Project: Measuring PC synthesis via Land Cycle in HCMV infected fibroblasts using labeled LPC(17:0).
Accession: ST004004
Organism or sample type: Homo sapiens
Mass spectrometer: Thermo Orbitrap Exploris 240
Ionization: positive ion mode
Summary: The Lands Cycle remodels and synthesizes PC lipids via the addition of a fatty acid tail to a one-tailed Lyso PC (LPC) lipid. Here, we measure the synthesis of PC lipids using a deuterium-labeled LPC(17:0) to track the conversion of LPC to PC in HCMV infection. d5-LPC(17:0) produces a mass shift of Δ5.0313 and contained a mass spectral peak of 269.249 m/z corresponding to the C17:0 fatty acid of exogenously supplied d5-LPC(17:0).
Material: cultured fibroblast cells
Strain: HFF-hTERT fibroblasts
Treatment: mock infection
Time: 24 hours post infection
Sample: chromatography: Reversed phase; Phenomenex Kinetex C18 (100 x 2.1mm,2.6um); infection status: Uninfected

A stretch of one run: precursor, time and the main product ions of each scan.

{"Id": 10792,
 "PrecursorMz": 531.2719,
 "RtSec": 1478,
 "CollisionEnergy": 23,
 "Mz": [56.9805, 62.9115, 187.8805, 531.2708],
 "abundance": [259, 227, 252, 999]}

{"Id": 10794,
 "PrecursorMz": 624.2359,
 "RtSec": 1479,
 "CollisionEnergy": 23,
 "Mz": [70.2235, 89.1090, 109.0311, 127.7772, 148.5984, 152.3325, 180.7182, 236.6678, 428.6498, 504.0579],
 "abundance": [999, 799, 806, 894, 797, 812, 844, 893, 946, 853]}

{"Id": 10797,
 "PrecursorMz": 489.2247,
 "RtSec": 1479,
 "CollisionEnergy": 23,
 "Mz": [58.6350, 62.9599, 87.8330, 91.1490, 161.8994, 178.3246, 178.5320, 179.2830, 194.7568, 343.5299, 438.6811],
 "abundance": [854, 905, 817, 733, 863, 792, 844, 999, 743, 940, 927]}

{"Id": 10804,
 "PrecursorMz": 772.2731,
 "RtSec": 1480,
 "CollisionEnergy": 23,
 "Mz": [129.0522, 247.0597, 273.0442, 337.1960, 337.8437, 378.8694, 395.6647, 468.0809],
 "abundance": [953, 883, 853, 820, 821, 804, 813, 999]}

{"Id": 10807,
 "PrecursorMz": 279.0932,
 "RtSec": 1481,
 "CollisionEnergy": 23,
 "Mz": [56.2800, 69.5340, 78.5650, 145.6359, 172.6486, 175.1491, 202.0895, 279.0933],
 "abundance": [54, 58, 49, 59, 52, 56, 93, 999]}

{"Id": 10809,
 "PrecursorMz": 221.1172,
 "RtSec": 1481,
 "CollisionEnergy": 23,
 "Mz": [49.9243, 90.9769, 221.1172],
 "abundance": [44, 149, 999]}

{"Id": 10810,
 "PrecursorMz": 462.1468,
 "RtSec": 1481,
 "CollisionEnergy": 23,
 "Mz": [202.1377, 282.8500, 358.3607, 406.4000],
 "abundance": [866, 999, 873, 777]}

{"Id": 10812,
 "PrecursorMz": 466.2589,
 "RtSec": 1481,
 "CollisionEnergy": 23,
 "Mz": [63.0368, 69.5746, 95.1925, 97.6240, 115.2862, 127.2594, 127.9081, 156.5548, 221.4621, 313.4737],
 "abundance": [998, 934, 894, 993, 911, 891, 857, 944, 795, 999]}

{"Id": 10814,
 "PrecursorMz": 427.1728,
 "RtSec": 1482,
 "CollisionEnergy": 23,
 "Mz": [70.9588, 115.0245, 228.9657, 236.9592, 323.9714, 414.2869, 427.1717],
 "abundance": [145, 156, 806, 167, 175, 197, 999]}

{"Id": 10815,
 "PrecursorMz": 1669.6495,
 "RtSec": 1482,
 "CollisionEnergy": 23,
 "Mz": [224.7411, 228.9664, 238.6140, 408.7110, 652.1097],
 "abundance": [776, 999, 802, 850, 917]}

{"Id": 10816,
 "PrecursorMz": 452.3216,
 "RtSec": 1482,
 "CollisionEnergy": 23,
 "Mz": [59.9121, 68.0387, 85.0101, 347.8733, 448.8086],
 "abundance": [871, 999, 828, 741, 797]}

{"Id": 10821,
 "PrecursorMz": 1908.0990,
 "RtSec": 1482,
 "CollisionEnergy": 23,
 "Mz": [151.5304, 190.5303, 192.7489, 365.1968, 432.1002, 720.1013, 1712.1361, 1766.7402],
 "abundance": [771, 711, 879, 857, 819, 833, 999, 826]}

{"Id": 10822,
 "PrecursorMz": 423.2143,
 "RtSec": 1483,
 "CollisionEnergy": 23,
 "Mz": [60.0290, 60.0408, 111.0824, 193.9073, 200.9531, 228.9643, 234.8627, 267.2840, 334.8918],
 "abundance": [580, 642, 999, 683, 599, 579, 656, 681, 692]}

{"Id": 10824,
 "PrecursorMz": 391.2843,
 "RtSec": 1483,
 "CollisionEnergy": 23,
 "Mz": [51.4198, 53.6926, 71.0954, 113.3874, 156.5881, 206.1599, 276.9663],
 "abundance": [773, 839, 907, 957, 998, 859, 999]}

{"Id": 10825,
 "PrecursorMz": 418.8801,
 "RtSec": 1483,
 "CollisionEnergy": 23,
 "Mz": [96.0909, 98.9446, 364.4448, 400.9861],
 "abundance": [762, 932, 999, 852]}

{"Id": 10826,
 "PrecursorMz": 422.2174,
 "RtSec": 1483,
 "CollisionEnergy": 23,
 "Mz": [57.0221, 108.0562, 132.0096, 228.9648, 316.0633, 368.3093, 385.1214, 397.0528],
 "abundance": [830, 685, 787, 947, 999, 848, 822, 910]}

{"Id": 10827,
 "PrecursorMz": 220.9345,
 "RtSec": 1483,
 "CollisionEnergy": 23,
 "Mz": [90.9767, 192.1193, 202.0894],
 "abundance": [999, 234, 449]}

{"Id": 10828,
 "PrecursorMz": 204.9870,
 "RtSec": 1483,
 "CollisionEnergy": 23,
 "Mz": [48.8999, 125.9594, 135.9216, 163.0405, 165.0290, 202.0896, 204.9866],
 "abundance": [127, 146, 135, 149, 126, 254, 999]}

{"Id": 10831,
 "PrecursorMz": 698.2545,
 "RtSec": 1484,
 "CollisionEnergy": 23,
 "Mz": [87.9330, 93.9967, 147.8173, 151.8751, 202.0894, 244.1774, 295.1029, 450.0798, 466.7867, 603.6844, 649.6172],
 "abundance": [530, 608, 552, 540, 999, 517, 798, 559, 476, 551, 541]}

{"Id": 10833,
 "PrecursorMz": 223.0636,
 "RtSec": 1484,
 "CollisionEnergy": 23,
 "Mz": [76.9620, 84.0508, 119.8347, 132.8954, 165.0082, 202.0895, 223.0632],
 "abundance": [170, 186, 184, 176, 150, 332, 999]}

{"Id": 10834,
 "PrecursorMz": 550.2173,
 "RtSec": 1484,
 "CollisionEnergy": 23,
 "Mz": [65.2450, 65.7199, 75.3526, 111.8045, 113.2585, 129.7892, 186.3211, 202.0896, 327.8026],
 "abundance": [527, 570, 455, 476, 479, 549, 521, 999, 444]}

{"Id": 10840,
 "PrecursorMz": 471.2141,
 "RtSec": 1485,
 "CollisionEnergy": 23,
 "Mz": [126.1344, 143.0166, 202.0896, 471.2134],
 "abundance": [171, 159, 316, 999]}

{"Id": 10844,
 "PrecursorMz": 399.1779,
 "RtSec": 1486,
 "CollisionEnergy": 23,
 "Mz": [228.9697, 239.7919, 370.8511, 399.1774],
 "abundance": [102, 23, 27, 999]}

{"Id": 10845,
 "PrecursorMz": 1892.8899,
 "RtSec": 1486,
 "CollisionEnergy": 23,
 "Mz": [155.7205, 173.6037, 228.9619, 327.5965, 381.1624, 581.5568, 607.5184, 665.1365, 1036.5194],
 "abundance": [529, 617, 999, 561, 637, 582, 582, 479, 594]}

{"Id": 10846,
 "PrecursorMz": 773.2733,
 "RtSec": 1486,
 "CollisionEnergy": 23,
 "Mz": [152.1469, 189.6366, 425.9937, 638.4306],
 "abundance": [926, 917, 999, 873]}

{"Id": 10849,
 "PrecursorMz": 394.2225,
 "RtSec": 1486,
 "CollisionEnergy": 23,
 "Mz": [86.9732, 110.9053, 122.0501, 228.9660, 384.2115],
 "abundance": [934, 884, 957, 999, 982]}

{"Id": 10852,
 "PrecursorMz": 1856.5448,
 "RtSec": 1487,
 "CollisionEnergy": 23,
 "Mz": [202.0896, 206.3972, 229.4182, 265.2048, 266.2682, 289.6780, 302.7457, 318.2957, 352.3515],
 "abundance": [999, 506, 489, 469, 439, 438, 448, 542, 482]}

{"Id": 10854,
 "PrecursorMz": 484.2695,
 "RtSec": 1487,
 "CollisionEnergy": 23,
 "Mz": [137.9278, 185.7864, 206.0373, 273.1482, 375.6621],
 "abundance": [880, 806, 999, 964, 779]}

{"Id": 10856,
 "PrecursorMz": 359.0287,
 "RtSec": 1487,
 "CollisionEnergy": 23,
 "Mz": [63.9711, 202.0894, 225.0750, 228.9659, 254.0077],
 "abundance": [588, 999, 502, 670, 641]}

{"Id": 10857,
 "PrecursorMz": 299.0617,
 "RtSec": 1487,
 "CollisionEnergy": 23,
 "Mz": [71.0987, 79.0826, 100.8623, 108.9554, 117.1560, 184.0272, 225.7884, 228.9704, 299.0644],
 "abundance": [814, 781, 796, 841, 793, 913, 829, 999, 929]}

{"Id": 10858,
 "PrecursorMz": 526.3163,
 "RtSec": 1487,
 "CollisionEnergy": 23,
 "Mz": [86.0742, 87.8711, 113.0391, 129.1056, 252.9826],
 "abundance": [999, 849, 968, 830, 890]}

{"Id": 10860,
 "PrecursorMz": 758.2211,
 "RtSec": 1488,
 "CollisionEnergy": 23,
 "Mz": [146.9466, 149.0449, 167.0557, 172.1493, 202.0892, 221.0849, 225.0428, 239.0954, 250.1943, 257.0664, 261.8711, 264.2318, 281.0506, 295.1025, 299.0618, 317.3662, 341.0175, 355.0700, 359.0284, 415.0366, 429.0882, 503.1075, 758.2200],
 "abundance": [48, 100, 71, 44, 94, 131, 82, 176, 47, 48, 46, 46, 370, 75, 999, 45, 106, 378, 380, 476, 699, 546, 62]}

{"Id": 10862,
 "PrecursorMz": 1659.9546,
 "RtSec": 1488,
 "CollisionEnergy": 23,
 "Mz": [168.8565, 202.0893, 228.9684, 460.2021, 1453.8481],
 "abundance": [235, 379, 999, 239, 280]}

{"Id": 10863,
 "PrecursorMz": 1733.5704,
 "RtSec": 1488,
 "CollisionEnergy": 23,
 "Mz": [178.7402, 202.0893, 259.6589, 283.5404, 334.0290, 346.1237, 351.2406, 522.7895, 557.3407, 1021.3406, 1055.0121, 1162.1486],
 "abundance": [642, 999, 755, 642, 699, 693, 735, 677, 703, 725, 757, 725]}

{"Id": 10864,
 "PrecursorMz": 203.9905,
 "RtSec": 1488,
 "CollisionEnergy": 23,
 "Mz": [50.9950, 134.0643, 147.9557, 171.9855, 182.7959, 193.2358, 203.9906],
 "abundance": [164, 195, 166, 169, 191, 197, 999]}

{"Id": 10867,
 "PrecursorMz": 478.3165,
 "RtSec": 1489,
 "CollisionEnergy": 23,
 "Mz": [54.0231, 59.0306, 169.8806, 289.1109, 307.6752],
 "abundance": [960, 900, 999, 949, 940]}

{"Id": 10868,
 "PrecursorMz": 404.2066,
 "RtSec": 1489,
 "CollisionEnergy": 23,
 "Mz": [66.9261, 109.9063, 146.1599, 180.1046, 228.9711, 252.1149, 339.8275, 362.9419],
 "abundance": [491, 447, 438, 405, 999, 478, 534, 480]}

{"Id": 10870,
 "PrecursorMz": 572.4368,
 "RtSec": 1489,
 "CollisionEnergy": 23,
 "Mz": [80.9558, 202.0894, 251.1908, 315.1169, 358.4109, 539.9986],
 "abundance": [512, 999, 457, 480, 498, 593]}

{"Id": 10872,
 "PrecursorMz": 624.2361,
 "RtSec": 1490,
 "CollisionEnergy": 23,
 "Mz": [133.8988, 174.7812, 197.8242, 274.6194, 289.2765, 345.5308],
 "abundance": [781, 851, 739, 875, 837, 999]}

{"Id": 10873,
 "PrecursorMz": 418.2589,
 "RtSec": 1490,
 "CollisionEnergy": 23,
 "Mz": [51.2835, 62.3599, 74.1103, 107.9371, 136.5337, 147.2149, 174.3023, 212.3358, 249.3869, 275.1359],
 "abundance": [874, 869, 823, 999, 959, 859, 799, 922, 994, 799]}
